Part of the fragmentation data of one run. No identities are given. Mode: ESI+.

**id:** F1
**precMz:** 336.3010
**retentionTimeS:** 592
         m/z    Rel. Int.
=========================
    226.2328           83
    198.9240           79
    180.1525           81
    165.1594          122
    165.1337           77
    142.1653           77
    136.1317          131
    135.1235          109
    134.1114          101
    132.0908           75
    124.0876           75
    122.1030          154
    121.1127          105
    119.0920           92
    117.0793           73
    114.1020          105
    109.1031          165
    109.0694          473
    107.0882          301
    105.0730          244
     97.1045          109
     97.0739           88
     95.0866         1000
     93.0737          625
     91.0571          362
     85.1066          107
     84.0852          133
     83.0839          358
     81.0745          753
     80.0622          137
     79.0612          267
     78.0517           88
     77.0455          113
     72.0481          229
     69.0749           99
     67.0583          257

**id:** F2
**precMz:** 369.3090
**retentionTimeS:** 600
         m/z    Rel. Int.
=========================
    369.3114         1000
    325.3411          137
    324.3340          120
    323.0674           49
    288.8576           66
    287.8592           53
    278.1636           51
    268.2797           92
    264.2772           49
    252.9541           60
    250.1215           51
    235.1024           60
    217.0913           51
    184.1304           66
    184.0836           66
    161.1499           96
    159.0628           49
    157.1046          111
    147.1263          145
    137.1393           92
    132.0919           58
    123.1228           49
    112.0813           49
    101.0449           53
    100.0599           47
     97.0537           49
     96.0937           51
     81.0751           47
     61.0141           75

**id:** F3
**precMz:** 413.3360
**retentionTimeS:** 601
         m/z    Rel. Int.
=========================
    398.2654          362
    375.3187          267
    358.8702          609
    357.8648          228
    327.2937          419
    316.3257          276
    298.9014          209
    292.8636          228
    288.2388          457
    261.1088          238
    244.2736          219
    225.2849          419
    203.0461          219
    191.1168          228
    161.0989          228
    141.0738          219
    136.0801          228
    135.0905          209
    116.0549         1000
    101.0460          505
     89.0299          238
     83.0898          305

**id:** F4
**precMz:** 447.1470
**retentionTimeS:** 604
         m/z    Rel. Int.
=========================
    413.2995           83
    413.1607          106
    407.1335           96
    406.1173          147
    392.0880          116
    391.0877          245
    390.0866         1000
    350.0315          123
    348.0416          118
    335.0188          123
    334.0251          495
    305.9897          626
    294.9940           70
    293.9835          226
    293.1448           70
    292.9841          379
    291.9738           73
    262.0573           99
    252.9700          288
    251.9553          115
    250.9483           89
    226.9778           75
    222.9989           63
    209.1301           97
    208.9908           87
    196.9922          135
    169.9832          108
    169.1056           88
    145.1075          175
    142.0324           64
    141.9794          105
    135.1308           75
    131.0959           70
    121.1049           65
    105.0730          127
     98.0041           84

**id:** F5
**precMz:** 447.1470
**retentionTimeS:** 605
         m/z    Rel. Int.
=========================
    406.1247          491
    392.0810           89
    391.0927          219
    390.0895         1000
    364.1396          130
    349.0393          188
    348.0323          175
    336.0193          312
    335.0267          265
    334.0262           84
    320.0068          298
    318.9970           95
    311.0718          100
    305.9919          435
    293.9871          296
    292.9797          484
    291.9762          194
    266.9764          161
    254.9595          128
    251.9560          199
    223.9619          152
    221.1399          111
    220.9872          307
    220.0127           95
    183.9954          181
    171.1298           91
    145.1075           86
    143.0911           91
    141.9795           84
    140.9762           91
    125.0045          152
    119.0892           89
    105.0725          190
     95.0872          137
     93.0752           91
     91.0598           89

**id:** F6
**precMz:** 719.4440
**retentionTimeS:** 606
         m/z    Rel. Int.
=========================
    719.4387         1000
    589.4379           17
    534.5403           34
    505.3569           15
    477.3039           17
    463.3141           17
    461.9709           16
    457.0810           17
    442.2395           31
    441.2792           50
    441.2418           61
    418.2526           21
    417.3452           15
    404.3726           17
    392.2993           27
    385.2022           22
    385.1899           16
    385.1749           23
    377.2027           17
    359.1586           16
    347.3229           16
    337.2938           17
    315.2072           18
    272.3130           22
    258.1469           22
    236.2111           18
    199.1741           22
    196.0192           15
    194.0556           17
    177.1665           24
    173.1323           15
    163.0817           35
    151.0498           20
    120.0867           23
    116.0800           30
     83.0553           17

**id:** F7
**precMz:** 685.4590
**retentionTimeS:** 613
         m/z    Rel. Int.
=========================
    644.3419          131
    609.1943           68
    559.4083           76
    525.3736          101
    460.1254          151
    458.3440          146
    457.2436           83
    413.2664           73
    395.2632           73
    373.2977           68
    362.9531           76
    362.1646           76
    342.2201          164
    341.0218           66
    329.1933          192
    328.1911          323
    295.2411          146
    284.1711           96
    229.1277          151
    228.2031           73
    227.1846          896
    221.0863          116
    213.1860           93
    213.1608           78
    209.1006           83
    201.1306          285
    200.1924           68
    199.1874          727
    186.1816           63
    185.1779           71
    171.1894           68
    155.0856          139
    154.1711           71
    138.0108          146
    131.0840           63
     86.1018         1000

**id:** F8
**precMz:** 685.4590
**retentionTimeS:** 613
         m/z    Rel. Int.
=========================
    679.6220          125
    639.5234           98
    499.3605           65
    442.2758           67
    441.2843          100
    413.2970          116
    396.2835           67
    370.2110           65
    369.2577           78
    343.2162          114
    343.0247          100
    342.2086           67
    328.1949          364
    295.2588          123
    279.1801           80
    267.2529          163
    256.2047           87
    240.7687           60
    229.1249          212
    227.1790          629
    213.1721          176
    212.1170          212
    202.1341           62
    201.1274          489
    200.1828          212
    199.1854         1000
    194.9752           60
    184.1900          132
    183.1140          145
    155.1250          185
    132.0503           80
    127.0569           58
    121.0138           69
    119.0510           80
    111.0469          114
     86.1013          513

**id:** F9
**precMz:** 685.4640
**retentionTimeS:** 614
         m/z    Rel. Int.
=========================
    669.5049           66
    559.4507          121
    497.3600           86
    457.3119           57
    441.2871          110
    397.2554           68
    337.1877           55
    328.1937          179
    326.2467           62
    296.2055           60
    295.2397          132
    279.1861           57
    273.1965           55
    264.2709          170
    253.2374          104
    245.1993          194
    232.1406           60
    229.1392           55
    227.1789          212
    215.1051          161
    213.1663          161
    202.1340           86
    201.1272          614
    200.2033           62
    200.1880          106
    199.1863         1000
    197.1492           82
    185.1700          497
    183.1184          199
    147.0719           86
    133.0623           73
    132.1050          117
    123.0166           66
    121.0193          135
     86.1004          784
     72.0888           57

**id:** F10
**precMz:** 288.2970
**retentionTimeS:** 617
         m/z    Rel. Int.
=========================
    272.1183           49
    270.2960           58
    270.2682           49
    258.1302           65
    186.0975           79
    179.0883           56
    155.0910           70
    149.1417           67
    139.9523           67
    138.9620           72
    136.0760           52
    124.0936           56
    116.9767           61
    107.0933           70
    106.0913          211
    102.0947          101
    102.0381           54
     89.0858           61
     88.0789         1000
     83.0933           52
     71.0716           49
     71.0196           56
     70.0680          173

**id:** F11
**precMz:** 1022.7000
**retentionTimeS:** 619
         m/z    Rel. Int.
=========================
    923.6205          145
    685.4593          367
    681.4975          156
    582.4265          332
    564.4135          160
    554.3688          142
    526.3716          153
    470.3369          134
    469.3412          454
    465.3477          158
    451.3275          544
    442.2819          197
    441.2831          587
    427.2629          192
    395.2755          139
    370.2667          146
    360.2292          153
    356.2513          687
    352.2605          220
    343.2124          124
    342.2154          574
    338.2386         1000
    328.2583          120
    328.1961          349
    310.2472          131
    245.1921          240
    243.1392          166
    229.1247          513
    227.1825          928
    213.1681          134
    201.1315          498
    199.1853          898
    183.1188          239
    154.1633          138
    130.0545          190
     86.1004          646

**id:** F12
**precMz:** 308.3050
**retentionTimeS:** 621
         m/z    Rel. Int.
=========================
    266.2811           23
    229.0286           40
    227.8862           34
    226.2124           35
    219.1174           26
    213.1653           29
    211.8831           26
    209.8806          151
    184.1859           23
    156.1282           33
    127.9616           32
    126.0888           23
    114.0924           52
    109.1036           50
    107.0903          140
    105.0751           35
     97.1018           41
     96.0971           37
     95.0900          148
     95.0526           27
     93.0721           33
     91.0592           88
     88.0822           22
     83.0859           20
     81.0749           87
     79.0570           66
     72.0476         1000
     67.0531           21
     55.0597           28

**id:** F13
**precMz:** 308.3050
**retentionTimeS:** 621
         m/z    Rel. Int.
=========================
    283.1681           31
    227.8883           48
    210.8820           27
    209.8744          106
    188.0362           26
    184.1773           35
    183.1165           27
    180.0643           46
    177.0507          121
    165.1270           25
    162.0977           35
    156.1413           61
    154.1240           25
    149.1368           25
    142.1152           29
    138.9798           27
    128.1097           55
    125.0032           31
    123.1250           29
    114.0955           94
    109.1010          231
    105.0761           45
    103.0620           23
    100.0774          126
     97.0962           25
     97.0726           43
     97.0655           27
     96.0944           41
     95.0889          398
     93.0771           68
     83.0903           24
     81.0768          177
     77.0418           42
     73.0519           71
     72.0482         1000
     51.0279           25

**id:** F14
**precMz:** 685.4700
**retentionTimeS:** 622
         m/z    Rel. Int.
=========================
    526.3835           70
    442.2833           83
    396.2692           66
    395.2917           69
    350.2535           78
    343.2144           63
    342.2120           93
    341.0261           80
    329.1950          112
    328.1943          156
    325.2140           45
    296.2061          228
    295.2510           46
    294.8478           45
    281.2366           61
    267.2513          129
    256.2300           47
    249.0897           53
    245.1924          118
    230.1340           54
    229.2601           69
    229.1273           89
    228.1853           55
    227.1825          737
    215.1051           96
    201.1288          720
    200.2073           76
    200.1870          101
    199.2212          125
    199.1864         1000
    185.1707          292
    183.1168          180
    154.1601           59
    132.1057           52
    121.0169           80
     86.1013          891

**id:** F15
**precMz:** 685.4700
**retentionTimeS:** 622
         m/z    Rel. Int.
=========================
    442.2798           60
    441.2866          190
    395.2698           42
    394.3231           42
    370.1965           44
    343.2175           88
    342.2123           97
    328.2411           60
    328.2021          233
    328.1859           75
    296.2032          174
    270.2437           44
    267.2514          174
    253.2361           74
    247.1303           45
    245.1928          108
    230.1286           41
    229.1219          123
    228.1827           59
    227.1844          500
    215.1084          111
    214.1722           51
    213.1622           58
    202.1337           89
    201.1769           51
    201.1295          316
    200.1867           76
    199.1871         1000
    187.1099           70
    185.1731          155
    184.1021          104
    183.1175           75
    154.1646           64
    121.0198           41
     86.1005          591
     72.0818           91

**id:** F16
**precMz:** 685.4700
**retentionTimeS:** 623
         m/z    Rel. Int.
=========================
    606.4437           43
    455.2955          100
    442.2808           46
    441.2836           67
    413.2924           35
    396.3877           49
    395.2812           69
    342.2156          148
    338.1872           35
    329.1949           82
    328.1940          224
    300.2022           37
    297.1815           90
    296.2024           34
    295.2504           66
    295.2359           36
    283.1694           37
    267.2520          117
    253.2379           48
    229.1268          159
    228.1878           99
    227.1849          372
    215.1081          277
    213.1723           45
    202.1334          183
    201.1314          451
    200.1882          106
    199.1880         1000
    187.1203           66
    185.1745           69
    183.1145          122
    169.1012           68
    154.1598           54
     87.1038           96
     86.1007          681
     73.0524           44

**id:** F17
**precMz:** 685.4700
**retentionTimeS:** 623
         m/z    Rel. Int.
=========================
    441.2902           53
    413.2814           47
    395.2810          109
    342.2165           80
    329.1974          112
    328.1953          302
    325.1811           50
    297.1944           45
    296.2362           42
    296.2040          230
    281.2260           72
    268.2473           50
    267.2566           83
    257.1259           33
    253.2406           74
    230.1319           51
    229.1262           64
    228.1812           84
    227.1830          657
    215.1106          151
    213.1645           43
    202.1307           78
    201.1294          768
    201.1052           58
    200.1799           57
    199.1873          996
    185.1703          135
    184.1255           37
    183.1284           38
    183.1156           76
    154.1645           66
    141.1051           32
    137.1119           36
     89.0630           35
     87.1008           48
     86.1003         1000

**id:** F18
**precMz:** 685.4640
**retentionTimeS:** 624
         m/z    Rel. Int.
=========================
    554.3826           24
    470.2976           52
    441.2836          186
    395.2784           74
    342.2073           98
    329.2032           60
    328.1977          253
    299.3036           28
    297.2008           85
    296.2068           95
    284.2060           24
    282.2292           32
    281.2253           42
    267.2534           38
    267.0058           24
    245.1905          122
    237.1482           24
    229.1268          218
    228.1838           92
    227.1822          678
    224.8508           39
    215.1042          214
    204.1211           39
    202.1404           23
    201.1291          710
    200.1893           58
    199.1874         1000
    185.1727          177
    183.1147          132
    169.1076           44
    154.1614           86
    133.0756           25
    132.1071           44
     98.0969           25
     86.1003          857
     72.0830           61

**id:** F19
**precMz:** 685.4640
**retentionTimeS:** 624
         m/z    Rel. Int.
=========================
    441.2928           49
    437.8237           71
    413.2937           44
    395.2809          140
    342.2448           47
    342.2136           75
    329.1939           37
    328.1996          284
    327.2502           50
    326.2541           54
    325.1996           33
    297.2115           37
    296.2106           75
    295.2489           89
    281.2349           47
    267.2514           45
    255.1818           43
    230.1275           32
    229.1264          224
    228.1853          170
    227.1832          682
    215.1138          111
    213.1700          125
    202.1372          108
    201.1304          398
    200.1855           56
    199.1866         1000
    183.1149           97
    169.1008           42
    154.1676           73
    142.0924           29
    132.1072           33
     87.1024           39
     86.1009          653
     79.0338           33
     72.0973           32

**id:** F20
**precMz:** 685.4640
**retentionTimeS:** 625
         m/z    Rel. Int.
=========================
    510.3466           25
    501.2761           37
    441.2838           45
    395.2856           48
    343.2226           39
    342.2151          142
    329.2021           42
    328.1984          271
    325.1874           54
    300.2011           26
    297.2090           26
    296.2094           43
    282.2037           25
    267.9971           25
    230.1255           28
    229.1274          143
    228.1832           49
    227.1844          516
    222.8740           29
    215.1078          113
    213.1764           60
    213.1611           27
    201.1305          547
    200.1896           59
    199.1870         1000
    186.1816           28
    185.1680          129
    183.1198           82
    155.1272           27
     87.1061           39
     86.1003          503

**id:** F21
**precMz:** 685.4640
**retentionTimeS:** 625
         m/z    Rel. Int.
=========================
    509.3529           93
    491.3492           58
    441.2831           77
    413.2847           53
    395.2871           68
    342.2219           60
    342.2104           89
    342.1944           97
    328.1951          135
    297.2117           61
    296.1993          132
    282.2043           58
    281.2407           44
    267.2515           96
    255.2426           48
    253.2258           43
    245.1933          132
    229.1249          178
    228.1834          141
    227.1807          599
    215.1107          150
    214.1707           43
    213.1699           73
    201.1297         1000
    200.1948          251
    199.2099           49
    199.1870          907
    188.1100           69
    187.1194           53
    185.1689          139
    183.1165           74
    169.1010           41
    154.1635          112
    132.1116           80
    130.0711           59
     86.1008          804

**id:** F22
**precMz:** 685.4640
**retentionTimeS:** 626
         m/z    Rel. Int.
=========================
    510.3549           43
    441.2736          119
    424.2701           77
    413.2817           64
    343.2114           45
    342.2108          213
    328.2226           64
    328.1976          221
    326.2547           67
    314.2072           55
    297.1940           42
    267.2763           56
    267.2512          110
    253.2450           86
    245.1956           67
    229.1196          144
    228.1901           84
    227.1849          407
    215.1067           47
    213.1684           82
    201.1880          134
    201.1270          815
    200.1855           44
    199.1854         1000
    187.1111           46
    185.1750          119
    183.1165          101
    154.1609           72
    141.1105           58
    137.0151           47
    136.0712           57
    128.8633           74
    121.0191           94
     88.0393           45
     86.1007          789
     72.0848          107

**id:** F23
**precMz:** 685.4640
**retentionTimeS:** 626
         m/z    Rel. Int.
=========================
    536.4166           29
    456.3028           51
    441.2840           35
    438.2718           29
    425.2755           29
    395.2776           45
    355.1553           30
    345.2373           27
    342.2094           55
    341.0285           27
    329.2129           37
    328.1982          306
    326.2586           74
    325.1800           80
    322.9565           56
    297.2032           25
    296.2142           36
    295.2486           93
    285.2263           49
    283.1937           39
    267.2729           27
    267.2460           26
    245.2074           33
    229.1258          126
    227.1824          292
    215.1136           58
    214.1642           35
    201.1316          289
    200.1865           33
    199.1865         1000
    185.1576           37
    183.1164           55
    156.1118           42
    154.1673           77
    132.1067           35
     86.0998          566

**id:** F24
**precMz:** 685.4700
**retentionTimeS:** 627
         m/z    Rel. Int.
=========================
    645.6143           40
    598.4025           56
    517.3228           34
    441.2905          153
    402.0152           71
    396.2866           37
    395.2713           70
    342.2287           97
    340.2610           40
    328.1960          356
    309.2237           41
    303.2372           68
    296.2066          176
    295.2506          125
    267.2525           97
    256.1716           35
    252.1681           49
    245.1902          128
    228.1844           41
    227.1850          454
    215.1129           97
    202.1367          106
    202.0491           41
    201.1309          230
    199.1892         1000
    196.1321           59
    193.0574           42
    188.1212           47
    187.1131           59
    183.1123           40
    169.1181           34
    133.0904           40
    131.8350           38
    119.0000           36
    107.0914           58
     86.1025          573

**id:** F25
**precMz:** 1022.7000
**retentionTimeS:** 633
         m/z    Rel. Int.
=========================
    686.4710          161
    685.4630          412
    681.4977          144
    586.4215          148
    582.4258          304
    471.2850          182
    469.3372          567
    455.3019          161
    451.3279          389
    442.2904          232
    441.2806          631
    423.3315          157
    423.2692          202
    357.2576          209
    356.2505          839
    342.2113          356
    338.2452          710
    328.2606          150
    328.1957          781
    325.1815          159
    311.2033          192
    296.1967          175
    283.2079          173
    282.1866          144
    245.1927          315
    243.1424          269
    229.1228          540
    227.1826         1000
    226.2229          166
    213.1664          219
    201.1281          548
    200.1801          190
    199.1847          889
    183.1200          183
    132.1077          171
     86.1004          407

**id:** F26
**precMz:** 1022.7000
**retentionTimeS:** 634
         m/z    Rel. Int.
=========================
    685.4727          219
    681.4987          134
    582.4277          468
    564.4141          126
    554.3661          172
    470.3513          132
    469.3427          529
    455.3095          126
    451.3274          425
    442.2831          204
    441.3461          153
    441.2820          494
    413.2843          116
    395.2782          208
    360.2177          152
    357.3210          150
    356.2491          852
    342.2151          427
    338.2435          863
    329.1959          135
    328.1967          686
    326.2498          132
    325.1823          115
    310.2476          125
    283.1724          131
    245.1932          200
    243.1400          143
    229.1276          420
    227.1813         1000
    213.1682          154
    201.1303          575
    199.1873          545
    185.1732          116
    183.1191          119
    102.0611          162
     86.1012          464

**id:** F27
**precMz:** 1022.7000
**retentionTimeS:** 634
         m/z    Rel. Int.
=========================
    686.4811          224
    685.4619          434
    582.4219          265
    564.4149          159
    554.4056          254
    472.2927          156
    471.2822          197
    469.3419          952
    452.3310          173
    451.3298          485
    442.2885          204
    441.2817          748
    423.2727          273
    413.2809          194
    405.3206          178
    395.2748          294
    357.2538          151
    356.2513          997
    342.2094          424
    339.2435          179
    338.2447         1000
    328.2533          169
    328.1949          479
    320.2374          141
    310.2446          275
    285.1595          176
    283.1720          152
    245.1931          351
    229.1250          319
    227.1825          866
    226.2209          190
    209.1951          142
    201.1295          410
    199.1864          656
    185.1748          300
     86.1003          474

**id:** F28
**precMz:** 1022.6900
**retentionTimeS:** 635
         m/z    Rel. Int.
=========================
    685.4724          300
    586.4113          118
    582.4254          417
    555.4352          133
    470.3457          139
    469.3423          798
    455.3022          206
    452.3340          123
    451.3302          562
    441.3389          173
    441.2830          496
    423.2690          139
    395.2770          288
    360.2195          192
    357.2586          172
    356.2548          717
    342.2132          327
    338.2407         1000
    328.1979          386
    324.2061          125
    310.2418          204
    296.2028          162
    283.2118          180
    245.1931          218
    229.1251          459
    227.1812          724
    226.2211          170
    213.1661          200
    209.1978          172
    201.1311          310
    200.1856          127
    199.1868          847
    185.1692          150
    183.1187          134
     86.1015          563
     84.0478          136

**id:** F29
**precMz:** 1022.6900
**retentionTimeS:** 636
         m/z    Rel. Int.
=========================
    685.4692          403
    681.5016          170
    653.4886          128
    582.4283          471
    568.3854          197
    564.4064          276
    554.4366          206
    471.2830          167
    469.3434          822
    451.3314          577
    441.2767          417
    423.2716          155
    396.2888          131
    395.2737          257
    357.3262          167
    357.2565          144
    356.2540          525
    343.2211          140
    342.2146          499
    339.2502          130
    338.2391          707
    329.1938          135
    328.1965          386
    310.2357          166
    295.2474          300
    285.1611          126
    281.2297          131
    267.2541          162
    229.1258          821
    227.1849         1000
    213.1665          202
    201.1287          314
    199.1889          676
    197.1386          127
    185.1668          163
     86.1009          558

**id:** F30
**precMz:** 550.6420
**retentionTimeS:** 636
         m/z    Rel. Int.
=========================
    550.6434         1000
    470.0444            6
    300.3602            7
    299.3586           30
    298.3545          154

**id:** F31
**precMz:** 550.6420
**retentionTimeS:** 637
         m/z    Rel. Int.
=========================
    550.6431         1000
    299.3565           30
    298.3557          168
    296.3365            6

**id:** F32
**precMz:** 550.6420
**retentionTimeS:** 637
         m/z    Rel. Int.
=========================
    550.6432         1000
    300.3580            5
    299.3612           33
    298.3561          167
    297.3220            6
    296.3394           18

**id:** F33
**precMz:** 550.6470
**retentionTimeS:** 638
         m/z    Rel. Int.
=========================
    550.6421         1000
    367.0927            6
    356.1327            6
    299.3580           32
    298.3560          146
    281.0610           16
    267.0060           13
    225.0514            7
    207.0388            9

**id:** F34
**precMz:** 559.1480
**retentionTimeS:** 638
         m/z    Rel. Int.
=========================
    559.1461         1000
    551.5932            6
    548.3652            6
    546.0037            6
    542.1324            7
    519.2619            5
    488.3371           10
    486.1060            7
    479.3467            6
    457.2570            7
    456.7796            5
    410.2620            5
    361.3411           10
    342.2513           10
    300.9275            6
    288.3072            7
    284.0799            7
    268.0131            9
    265.1563            5
    227.0751            6
    221.0838           10
    209.0203            6
    194.0990            8
    185.1696            5
    179.1145            7
    169.1091            6
    164.1145            6
    147.0758            6
    140.1209            7
     93.0784            8

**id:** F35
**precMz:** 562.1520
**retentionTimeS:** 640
         m/z    Rel. Int.
=========================
    519.2994          694
    499.8128          449
    493.9510          734
    475.2460          551
    396.2234          469
    363.2215          673
    342.9787          449
    332.1619          449
    299.0047          734
    291.2442         1000
    282.2829          612
    271.0073          490
    261.1621          775
    257.1477          490
    254.2541          469
    237.2041          490
    211.1554          449
    210.7999          510
    199.1886          714
    186.2240          531
    180.0849          918
    164.9371          632
    155.0143          551
    138.8225          490
    119.0955          775
    113.0969          449
    109.1061          571
     69.0701          571

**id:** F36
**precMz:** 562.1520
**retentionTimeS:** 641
         m/z    Rel. Int.
=========================
    522.5748          377
    505.5466          299
    494.5067          468
    445.4199          338
    421.4074          325
    409.2281          312
    396.1313          312
    394.2964          402
    323.2103          312
    311.1279          377
    305.1835          286
    303.9971          416
    291.8141          312
    283.2731          286
    278.8258          325
    259.1746          286
    242.7834          325
    188.0793          312
    173.1376          325
    145.1081          364
    131.0923         1000
    121.0989          312
    110.1102          338
    105.0707          299
     79.0583          286

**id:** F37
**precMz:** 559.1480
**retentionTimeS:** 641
         m/z    Rel. Int.
=========================
    559.1475         1000
    538.8062            9
    400.2714            9
    363.2565            6
    342.0332            7
    337.0446           20
    274.1708            7
    226.9233            7
    186.0352            5
     75.0470            5

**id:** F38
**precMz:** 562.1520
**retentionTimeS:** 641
         m/z    Rel. Int.
=========================
    544.4851          333
    522.5579          319
    521.3298          319
    519.2899          306
    515.4655          597
    482.2440          306
    481.3382          417
    460.9438          306
    455.9157          486
    441.8213          333
    357.6661          569
    334.1101          306
    329.1122          347
    312.3331          319
    300.0561          681
    275.1308          319
    267.2802          306
    259.1169          333
    243.1148          417
    229.0466          306
    212.1206          306
    198.1405         1000
    196.9400          361
    195.0163          333
    152.1844          611
    149.1112          361
    147.1261          306
    144.0892          375
    143.0929          306
    139.0092          820
    138.1198          361
    121.0404          681
    119.0910          333
    114.9902          764

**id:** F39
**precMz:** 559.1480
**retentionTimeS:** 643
         m/z    Rel. Int.
=========================
    559.1475         1000
    547.5276            9
    544.4377           13
    544.3365            9
    498.4303           10
    497.2543           11
    487.4062           16
    485.1322           13
    473.3628           13
    471.5138            9
    460.0446           10
    453.3614           10
    439.3428           10
    418.3373            9
    418.0784           17
    375.3476           10
    363.0331           13
    294.1317           11
    291.9059            9
    289.2077           11
    288.2143           17
    283.0640           18
    283.0103           17
    276.1365            9
    267.0339           14
    251.0391            9
    249.1132           10
    198.0896           10
    167.0896           13
    164.9256           12
    163.0988           10
    151.1206            9
    122.0955           10
    105.0740           10
    100.0259           10

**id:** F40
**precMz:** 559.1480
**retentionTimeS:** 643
         m/z    Rel. Int.
=========================
    559.1445         1000
    517.4197           39
    513.3702           43
    473.4181           30
    467.7731           30
    439.3500           30
    422.3203           37
    391.1983           43
    390.0916           61
    386.2119           32
    357.2206           43
    357.0407           32
    337.0838           28
    314.1703           34
    313.0667           30
    306.1895           44
    300.2035           36
    270.2807           28
    267.1287           32
    253.0967           65
    234.1191           54
    219.1521           30
    213.1434           28
    211.1233           53
    184.1137           28
    170.9363           34
    166.1649           35
    146.0696           30
    139.0842           35
    136.0893           35
    135.9740           30
    132.0979           30
    109.1074           62
    102.0555           31
     95.0940           34
     91.0556           94
